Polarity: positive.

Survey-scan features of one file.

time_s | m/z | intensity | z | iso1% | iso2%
1052 | 597.480 | 2.5e1 | - | - | -
1053 | 652.661 | 7.1e1 | - | - | -
1053 | 678.675 | 6.4e1 | - | - | -
1053 | 579.551 | 6.2e1 | - | - | -
1053 | 663.650 | 5.1e1 | - | - | -
1053 | 496.479 | 4.1e1 | - | - | -
1053 | 521.470 | 3.1e1 | - | - | -
1053 | 129.987 | 3.0e1 | - | - | -
1053 | 243.937 | 2.5e1 | - | - | -
1053 | 492.443 | 2.5e1 | - | - | -
1053 | 766.704 | 2.2e1 | - | - | -
1053 | 595.583 | 6.8e1 | - | - | -
1053 | 633.606 | 6.4e1 | - | - | -
1053 | 704.687 | 6.2e1 | - | - | -
1053 | 572.508 | 4.9e1 | - | - | -
1053 | 512.501 | 4.5e1 | - | - | -
1053 | 611.628 | 3.7e1 | - | - | -
1053 | 612.534 | 2.9e1 | - | - | -
1054 | 522.493 | 6.5e1 | - | - | -
1054 | 665.661 | 5.5e1 | - | - | -
1054 | 520.472 | 5.0e1 | - | - | -
1054 | 625.636 | 4.7e1 | - | - | -
1054 | 615.551 | 4.4e1 | - | - | -
1054 | 571.474 | 2.9e1 | - | - | -
1054 | 545.480 | 2.7e1 | - | - | -
1054 | 478.425 | 2.1e1 | - | - | -
1054 | 491.426 | 2.1e1 | - | - | -
1054 | 326.876 | 1.9e1 | - | - | -
1054 | 651.851 | 1.9e1 | - | - | -
1054 | 143.065 | 1.5e1 | - | - | -
1054 | 656.589 | 5.0e1 | - | - | -
1054 | 494.459 | 4.7e1 | - | - | -
1054 | 732.731 | 2.9e1 | - | - | -
1054 | 533.482 | 2.7e1 | - | - | -
1054 | 381.332 | 2.0e1 | - | - | -
1055 | 534.486 | 5.8e1 | - | - | -
1055 | 115.086 | 5.4e1 | - | - | -
1055 | 694.681 | 4.0e1 | - | - | -
1055 | 102.086 | 2.1e1 | - | - | -
1055 | 587.524 | 4.7e1 | - | - | -
1055 | 802.765 | 4.3e1 | - | - | -
1055 | 603.554 | 3.8e1 | - | - | -
1055 | 584.601 | 3.5e1 | - | - | -
1055 | 523.501 | 3.2e1 | - | - | -
1055 | 186.146 | 2.5e1 | - | - | -
1055 | 476.419 | 1.5e1 | - | - | -
1056 | 651.654 | 4.6e1 | - | - | -
1056 | 100.111 | 3.9e1 | - | - | -
1056 | 557.462 | 2.9e1 | - | - | -
1056 | 499.880 | 1.2e1 | - | - | -
1056 | 605.576 | 6.2e1 | - | - | -
1056 | 679.671 | 4.3e1 | - | - | -
1056 | 870.778 | 3.9e1 | - | - | -
1056 | 406.328 | 3.3e1 | - | - | -
1056 | 401.935 | 2.7e1 | - | - | -
1056 | 436.373 | 1.5e1 | - | - | -
1057 | 619.589 | 5.1e1 | - | - | -
1057 | 157.081 | 5.1e1 | - | - | -
1057 | 870.765 | 4.1e1 | - | - | -
1057 | 699.630 | 2.9e1 | - | - | -
1057 | 102.127 | 2.4e1 | - | - | -
1057 | 447.903 | 3.6e1 | - | - | -
1057 | 544.487 | 2.9e1 | - | - | -
1057 | 1074.722 | 2.7e1 | - | - | -
1058 | 635.622 | 5.5e1 | - | - | -
1058 | 673.887 | 4.6e1 | - | - | -
1058 | 537.905 | 4.4e1 | - | - | -
1058 | 741.872 | 4.3e1 | - | - | -
1058 | 413.261 | 3.8e1 | - | - | -
1058 | 535.496 | 3.7e1 | - | - | -
1058 | 525.512 | 3.7e1 | - | - | -
1058 | 708.666 | 3.2e1 | - | - | -
1058 | 571.485 | 3.1e1 | - | - | -
1058 | 1347.692 | 1.3e1 | - | - | -
1058 | 588.532 | 5.5e1 | - | - | -
1058 | 579.564 | 5.5e1 | - | - | -
1058 | 802.791 | 4.7e1 | - | - | -
1058 | 1314.753 | 4.3e1 | - | - | -
1058 | 714.682 | 3.9e1 | - | - | -
1058 | 1006.749 | 3.3e1 | - | - | -
1058 | 635.862 | 3.0e1 | - | - | -
1058 | 1210.697 | 2.7e1 | - | - | -
1058 | 1586.689 | 2.7e1 | - | - | -
1058 | 669.590 | 2.1e1 | - | - | -
1059 | 1110.778 | 6.5e1 | - | - | -
1059 | 595.593 | 5.7e1 | - | - | -
1059 | 520.481 | 4.9e1 | - | - | -
1059 | 645.595 | 4.7e1 | - | - | -
1059 | 654.594 | 4.6e1 | - | - | -
1059 | 605.890 | 4.3e1 | - | - | -
1059 | 809.846 | 4.2e1 | - | - | -
1059 | 651.862 | 2.5e1 | - | - | -
1059 | 619.464 | 2.1e1 | - | - | -
1059 | 1178.767 | 5.6e1 | - | - | -
1059 | 675.638 | 3.8e1 | - | - | -
1059 | 518.460 | 3.4e1 | - | - | -
1059 | 945.803 | 3.0e1 | - | - | -
1060 | 581.570 | 5.7e1 | - | - | -
1060 | 741.857 | 4.5e1 | - | - | -
1060 | 643.588 | 4.2e1 | - | - | -
1060 | 651.641 | 3.8e1 | - | - | -
1060 | 627.549 | 3.3e1 | - | - | -
1060 | 945.823 | 3.2e1 | - | - | -
1060 | 583.878 | 2.6e1 | - | - | -
1060 | 507.461 | 2.3e1 | - | - | -
1060 | 530.832 | 2.3e1 | - | - | -
1060 | 991.794 | 2.0e1 | - | - | -
1060 | 773.819 | 1.6e1 | - | - | -
1060 | 641.566 | 5.0e1 | - | - | -
1060 | 469.920 | 4.5e1 | - | - | -
1060 | 1074.738 | 3.1e1 | - | - | -
1060 | 492.447 | 2.9e1 | - | - | -
1060 | 511.488 | 2.8e1 | - | - | -
1060 | 393.304 | 2.4e1 | - | - | -
1060 | 1142.712 | 2.1e1 | - | - | -
1061 | 692.690 | 4.7e1 | - | - | -
1061 | 652.650 | 6.8e1 | - | - | -
1061 | 689.664 | 3.9e1 | - | - | -
1061 | 694.493 | 3.6e1 | - | - | -
1061 | 466.436 | 2.5e1 | - | - | -
1061 | 477.404 | 1.7e1 | - | - | -
1062 | 678.682 | 6.9e1 | - | - | -
1062 | 628.564 | 6.6e1 | - | - | -
1062 | 647.624 | 5.3e1 | - | - | -
1062 | 643.574 | 4.1e1 | - | - | -
1062 | 712.658 | 3.8e1 | - | - | -
1062 | 541.546 | 3.5e1 | - | - | -
1062 | 406.326 | 3.0e1 | - | - | -
1062 | 771.832 | 2.2e1 | - | - | -
1062 | 483.474 | 1.5e1 | - | - | -
1062 | 534.492 | 6.3e1 | - | - | -
1062 | 611.619 | 4.2e1 | - | - | -
1062 | 573.506 | 4.1e1 | - | - | -
1062 | 498.485 | 3.1e1 | - | - | -
1062 | 129.987 | 2.8e1 | - | - | -
1062 | 514.524 | 2.7e1 | - | - | -
1062 | 401.931 | 2.6e1 | - | - | -
1062 | 446.876 | 1.8e1 | - | - | -
1063 | 658.608 | 7.1e1 | - | - | -
1063 | 265.958 | 7.0e1 | - | - | -
1063 | 635.611 | 5.9e1 | - | - | -
1063 | 615.548 | 5.4e1 | - | - | -
1063 | 699.606 | 4.4e1 | - | - | -
1063 | 977.791 | 1.5e1 | - | - | -
1063 | 686.639 | 5.9e1 | - | - | -
1063 | 684.623 | 5.3e1 | - | - | -
1063 | 539.520 | 4.8e1 | - | - | -
1063 | 673.646 | 4.4e1 | - | - | -
1063 | 718.699 | 4.3e1 | - | - | -
1063 | 673.877 | 4.2e1 | - | - | -
1063 | 653.667 | 4.0e1 | - | - | -
1063 | 535.502 | 3.8e1 | - | - | -
1063 | 528.546 | 3.0e1 | - | - | -
1063 | 1215.747 | 2.7e1 | - | - | -
1064 | 680.686 | 5.8e1 | - | - | -
1064 | 508.482 | 4.7e1 | 1 | 46 | -
1064 | 677.664 | 4.6e1 | - | - | -
1064 | 546.498 | 4.6e1 | - | - | -
1064 | 575.520 | 4.5e1 | - | - | -
1064 | 629.571 | 4.2e1 | - | - | -
1064 | 732.721 | 3.3e1 | - | - | -
1064 | 447.902 | 2.3e1 | - | - | -
1064 | 965.620 | 2.2e1 | - | - | -
1064 | 326.870 | 1.5e1 | - | - | -
1064 | 649.636 | 6.4e1 | - | - | -
1064 | 601.530 | 5.3e1 | - | - | -
1064 | 569.569 | 4.9e1 | - | - | -
1064 | 685.437 | 4.1e1 | - | - | -
1064 | 521.481 | 3.9e1 | - | - | -
1064 | 533.475 | 3.0e1 | - | - | -
1064 | 1110.767 | 2.8e1 | - | - | -
1064 | 129.982 | 2.5e1 | - | - | -
1065 | 678.667 | 7.2e1 | - | - | -
1065 | 565.540 | 6.1e1 | - | - | -
1065 | 702.678 | 6.0e1 | - | - | -
1065 | 704.690 | 5.6e1 | - | - | -
1065 | 572.501 | 5.3e1 | - | - | -
1065 | 714.677 | 4.7e1 | - | - | -
1065 | 682.625 | 3.8e1 | - | - | -
1065 | 756.752 | 2.4e1 | - | - | -
1065 | 499.509 | 2.3e1 | - | - | -
1065 | 633.595 | 7.0e1 | - | - | -
1065 | 647.616 | 6.7e1 | - | - | -
1065 | 613.526 | 4.6e1 | - | - | -
1065 | 484.481 | 2.9e1 | - | - | -
1065 | 923.783 | 2.4e1 | - | - | -
1065 | 468.454 | 2.3e1 | - | - | -
1065 | 486.502 | 1.7e1 | - | - | -
1066 | 593.575 | 7.3e1 | - | - | -
1066 | 609.601 | 6.8e1 | - | - | -
1066 | 688.662 | 6.5e1 | - | - | -
1066 | 591.561 | 6.4e1 | - | - | -
1066 | 560.509 | 6.4e1 | - | - | -
1066 | 546.490 | 5.6e1 | - | - | -
1066 | 663.643 | 5.1e1 | - | - | -
1066 | 586.535 | 4.9e1 | - | - | -
1066 | 537.509 | 4.8e1 | - | - | -
1066 | 570.584 | 4.4e1 | - | - | -
1066 | 470.458 | 2.2e1 | - | - | -
1066 | 526.528 | 6.8e1 | - | - | -
1066 | 534.499 | 5.9e1 | - | - | -
1066 | 698.654 | 4.7e1 | - | - | -
1066 | 508.477 | 4.5e1 | - | - | -
1066 | 685.637 | 3.0e1 | - | - | -
1066 | 938.745 | 2.6e1 | - | - | -
1067 | 548.514 | 7.4e1 | - | - | -
1067 | 672.629 | 6.3e1 | - | - | -
1068 | 675.647 | 5.4e1 | - | - | -
1069 | 484.824 | 5.8e1 | - | - | -
1069 | 375.791 | 6.2e1 | - | - | -
1069 | 109.963 | 5.7e1 | - | - | -
1069 | 117.958 | 5.1e1 | - | - | -
1070 | 139.925 | 6.4e1 | - | - | -
1070 | 224.989 | 3.5e1 | - | - | -
1070 | 137.965 | 5.7e1 | - | - | -
1070 | 183.967 | 4.7e1 | - | - | -
1070 | 476.725 | 2.3e1 | - | - | -
1071 | 356.818 | 1.8e1 | - | - | -
1072 | 126.960 | 4.7e1 | - | - | -
1072 | 110.518 | 3.5e1 | - | - | -
1072 | 163.991 | 3.2e1 | - | - | -
1072 | 328.892 | 2.2e1 | - | - | -
1072 | 254.908 | 4.4e1 | - | - | -
1073 | 213.882 | 6.9e1 | - | - | -
1073 | 239.887 | 6.1e1 | - | - | -
1073 | 155.977 | 2.5e1 | - | - | -
1073 | 174.955 | 6.7e1 | - | - | -
1073 | 133.928 | 6.0e1 | - | - | -
1073 | 156.966 | 5.3e1 | - | - | -
1073 | 272.881 | 3.0e1 | - | - | -
1073 | 296.859 | 2.7e1 | - | - | -
1073 | 426.750 | 2.1e1 | - | - | -
1074 | 201.972 | 6.8e1 | - | - | -
1074 | 112.956 | 6.7e1 | - | - | -
1074 | 200.980 | 2.3e1 | - | - | -
1074 | 475.732 | 1.8e1 | - | - | -
1074 | 320.873 | 6.5e1 | - | - | -
1074 | 204.969 | 1.2e1 | - | - | -
1075 | 425.768 | 4.3e1 | - | - | -
1075 | 160.953 | 3.0e1 | - | - | -
1075 | 512.825 | 2.8e1 | - | - | -
1075 | 246.861 | 7.3e1 | - | - | -
1075 | 408.782 | 5.3e1 | - | - | -
1075 | 153.003 | 1.5e1 | - | - | -
1076 | 139.962 | 5.2e1 | - | - | -
1076 | 263.868 | 3.6e1 | - | - | -
1076 | 103.956 | 2.0e1 | - | - | -
1076 | 171.994 | 5.6e1 | - | - | -
1076 | 127.454 | 1.8e1 | - | - | -
1077 | 117.934 | 3.2e1 | - | - | -
1077 | 206.428 | 2.0e1 | - | - | -
1077 | 105.960 | 1.3e1 | - | - | -
1077 | 167.985 | 1.2e1 | - | - | -
1077 | 338.840 | 6.1e1 | - | - | -
1077 | 683.560 | 1.2e1 | - | - | -
1078 | 144.980 | 4.5e1 | - | - | -
1078 | 146.979 | 2.6e1 | - | - | -
1078 | 576.664 | 2.2e1 | - | - | -
1078 | 165.447 | 3.9e1 | - | - | -
1078 | 249.387 | 3.0e1 | - | - | -
1078 | 415.752 | 2.4e1 | - | - | -
1078 | 472.762 | 2.0e1 | - | - | -
1078 | 195.920 | 2.0e1 | - | - | -
1078 | 191.926 | 1.7e1 | - | - | -
1078 | 456.772 | 1.7e1 | - | - | -
1078 | 163.991 | 1.3e1 | - | - | -
1078 | 122.966 | 1.1e1 | - | - | -
1079 | 334.865 | 6.9e1 | - | - | -
1079 | 309.837 | 3.1e1 | - | - | -
1079 | 223.905 | 2.6e1 | - | - | -
1079 | 125.468 | 2.3e1 | - | - | -
1079 | 153.944 | 2.1e1 | - | - | -
1079 | 387.829 | 1.8e1 | - | - | -
1079 | 490.720 | 2.1e1 | - | - | -
1080 | 171.991 | 5.4e1 | - | - | -
1080 | 223.911 | 2.5e1 | - | - | -
1080 | 459.750 | 1.8e1 | - | - | -
1080 | 160.962 | 1.2e1 | - | - | -
1080 | 509.728 | 1.1e1 | - | - | -
1081 | 305.864 | 5.4e1 | - | - | -
1081 | 185.959 | 4.9e1 | - | - | -
1081 | 165.444 | 4.3e1 | - | - | -
1081 | 235.947 | 2.0e1 | - | - | -
1081 | 174.452 | 1.1e1 | - | - | -
1081 | 165.954 | 1.1e1 | - | - | -
1081 | 144.984 | 3.4e1 | - | - | -
1081 | 133.972 | 2.7e1 | - | - | -
1081 | 136.457 | 2.2e1 | - | - | -
1082 | 402.830 | 1.1e1 | - | - | -
1082 | 287.881 | 4.3e1 | - | - | -
1082 | 410.762 | 2.8e1 | - | - | -
1082 | 191.922 | 1.3e1 | - | - | -
1083 | 165.445 | 4.2e1 | - | - | -
1083 | 131.966 | 2.4e1 | - | - | -
1083 | 144.933 | 1.7e1 | - | - | -
1083 | 111.017 | 6.3e1 | - | - | -
1084 | 338.837 | 5.2e1 | - | - | -
1084 | 415.744 | 2.9e1 | - | - | -
1084 | 131.931 | 1.5e1 | - | - | -
1084 | 125.969 | 1.4e1 | - | - | -
1084 | 411.771 | 1.4e1 | - | - | -
1084 | 270.887 | 1.1e1 | - | - | -
1085 | 159.964 | 7.0e1 | - | - | -
1085 | 114.963 | 6.9e1 | - | - | -
1085 | 386.825 | 3.2e1 | - | - | -
1086 | 410.771 | 3.0e1 | - | - | -
1086 | 241.885 | 2.7e1 | - | - | -
1086 | 287.892 | 5.3e1 | - | - | -
1086 | 127.449 | 1.1e1 | - | - | -
1087 | 293.845 | 6.1e1 | - | - | -
1087 | 572.662 | 1.3e1 | - | - | -
1088 | 338.843 | 5.4e1 | - | - | -
1088 | 159.967 | 6.9e1 | - | - | -
1089 | 334.867 | 6.0e1 | - | - | -
1089 | 361.790 | 1.3e1 | - | - | -
1090 | 151.948 | 1.8e1 | - | - | -
1090 | 562.652 | 1.6e1 | - | - | -
1090 | 186.956 | 6.5e1 | - | - | -
1090 | 100.509 | 2.3e1 | - | - | -
1090 | 144.931 | 2.1e1 | - | - | -
1090 | 176.972 | 1.3e1 | - | - | -
1091 | 156.965 | 2.6e1 | - | - | -
1091 | 117.933 | 2.3e1 | - | - | -
1092 | 310.843 | 2.9e1 | - | - | -
1093 | 143.955 | 3.3e1 | - | - | -
1093 | 303.876 | 1.9e1 | - | - | -
1093 | 147.966 | 1.7e1 | - | - | -
1093 | 111.019 | 2.9e1 | - | - | -
1094 | 453.775 | 1.2e1 | - | - | -
1094 | 210.923 | 1.6e1 | - | - | -
1095 | 410.781 | 1.5e1 | - | - | -
1095 | 260.871 | 1.3e1 | - | - | -
1096 | 287.889 | 2.6e1 | - | - | -
1096 | 263.862 | 3.7e1 | - | - | -
1096 | 111.017 | 2.1e1 | - | - | -
1097 | 145.930 | 4.6e1 | - | - | -
1097 | 305.876 | 1.6e1 | - | - | -
1098 | 156.965 | 1.8e1 | - | - | -
1098 | 112.016 | 1.1e1 | - | - | -
1098 | 246.864 | 4.3e1 | - | - | -
1098 | 111.973 | 2.9e1 | - | - | -
1098 | 303.886 | 1.6e1 | - | - | -
1098 | 334.867 | 1.5e1 | - | - | -
1100 | 414.745 | 2.5e1 | - | - | -
1100 | 140.955 | 1.6e1 | - | - | -
1100 | 165.443 | 1.3e1 | - | - | -
1100 | 410.767 | 1.2e1 | - | - | -
1101 | 114.963 | 3.9e1 | - | - | -
1101 | 153.939 | 1.1e1 | - | - | -
1103 | 186.950 | 4.3e1 | - | - | -
1103 | 159.967 | 3.9e1 | - | - | -
1103 | 338.848 | 2.6e1 | - | - | -
1104 | 263.862 | 2.5e1 | - | - | -
1104 | 234.943 | 2.3e1 | - | - | -
1104 | 144.935 | 1.3e1 | - | - | -
1105 | 114.967 | 2.5e1 | - | - | -
1105 | 363.789 | 1.3e1 | - | - | -
1105 | 146.933 | 1.1e1 | - | - | -
1106 | 143.958 | 4.3e1 | - | - | -
1106 | 408.789 | 1.6e1 | - | - | -
1106 | 193.921 | 4.3e1 | - | - | -
1108 | 338.843 | 2.7e1 | - | - | -
1108 | 114.967 | 2.5e1 | - | - | -
1109 | 107.951 | 1.4e1 | - | - | -
1110 | 135.942 | 1.5e1 | - | - | -
1110 | 115.962 | 1.5e1 | - | - | -
1110 | 139.962 | 3.9e1 | - | - | -
1110 | 246.863 | 2.6e1 | - | - | -
1112 | 262.857 | 1.2e1 | - | - | -
1113 | 112.959 | 1.6e1 | - | - | -
1113 | 275.886 | 1.4e1 | - | - | -
1114 | 111.969 | 1.6e1 | - | - | -
1115 | 130.966 | 5.3e1 | - | - | -
1115 | 186.959 | 4.0e1 | - | - | -
1115 | 145.930 | 4.3e1 | - | - | -
1116 | 310.848 | 1.6e1 | - | - | -
1116 | 241.883 | 1.5e1 | - | - | -
1116 | 100.933 | 1.2e1 | - | - | -
1117 | 143.958 | 3.6e1 | - | - | -
1117 | 159.965 | 2.5e1 | - | - | -
1118 | 142.960 | 3.7e1 | - | - | -
1119 | 117.935 | 3.2e1 | - | - | -
1119 | 263.871 | 1.8e1 | - | - | -
1119 | 101.965 | 1.3e1 | - | - | -
1119 | 118.941 | 4.4e1 | - | - | -
1119 | 114.964 | 1.6e1 | - | - | -
1120 | 246.861 | 2.1e1 | - | - | -
1121 | 107.953 | 1.4e1 | - | - | -
1123 | 258.878 | 4.0e1 | - | - | -
1123 | 142.963 | 3.4e1 | - | - | -
1123 | 146.938 | 2.1e1 | - | - | -
1123 | 100.929 | 1.9e1 | - | - | -
1126 | 186.954 | 3.5e1 | - | - | -
1126 | 135.942 | 2.5e1 | - | - | -
1126 | 112.958 | 1.1e1 | - | - | -
1128 | 143.961 | 3.1e1 | - | - | -
1128 | 156.967 | 1.1e1 | - | - | -
1131 | 154.967 | 1.1e1 | - | - | -
1132 | 142.960 | 2.6e1 | - | - | -
1132 | 107.950 | 1.8e1 | - | - | -
